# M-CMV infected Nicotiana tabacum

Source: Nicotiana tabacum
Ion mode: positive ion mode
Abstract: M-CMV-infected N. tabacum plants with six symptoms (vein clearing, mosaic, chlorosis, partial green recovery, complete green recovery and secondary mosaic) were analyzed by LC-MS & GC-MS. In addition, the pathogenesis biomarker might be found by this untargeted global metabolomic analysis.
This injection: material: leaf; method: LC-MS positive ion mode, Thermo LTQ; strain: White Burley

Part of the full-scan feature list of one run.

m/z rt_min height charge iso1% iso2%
120.1 0.68 2.5e5 1 9 -
202.0 0.68 2.1e5 - - -
187.2 0.68 1.0e5 - - -
205.1 0.68 1.1e6 1 10 -
148.1 0.68 8.5e5 1 9 -
170.1 0.68 5.0e5 - - -
357.2 0.68 1.8e5 1 15 9
339.2 0.68 1.8e5 1 21 9
204.2 0.68 1.6e5 - - -
188.0 0.68 1.1e5 - - -
350.1 0.68 9.4e4 - - -
338.3 0.68 7.1e4 - - -
356.3 0.68 7.0e4 - - -
152.1 0.68 6.5e4 - - -
332.1 0.69 1.1e5 - - -
194.9 0.69 9.7e4 1 11 -
201.3 0.69 9.5e4 - - -
163.0 0.70 4.7e5 1 8 -
169.1 0.70 4.6e5 - - -
145.0 0.70 2.3e5 1 12 -
325.1 0.70 1.8e5 1 12 5
176.2 0.70 1.4e5 - - -
166.1 0.70 9.0e4 - - -
85.0 0.70 7.7e4 1 10 -
181.1 0.70 7.2e4 - - -
127.1 0.70 7.0e4 - - -
198.0 0.71 1.3e6 1 8 2
180.1 0.71 1.3e5 - - -
309.2 0.71 6.6e4 1 29 -
242.2 0.72 2.8e5 1 13 4
118.1 0.72 2.2e5 1 13 -
179.2 0.72 1.1e5 - - -
357.5 0.72 8.0e4 1 21 -
246.2 0.72 6.0e4 1 23 -
167.1 0.72 6.0e4 - - -
374.3 0.73 2.0e5 1 16 7
138.0 0.73 1.3e5 1 18 -
191.2 0.73 1.2e5 1 15 -
160.1 0.73 7.9e4 - - -
93.0 0.74 8.3e4 1 9 5
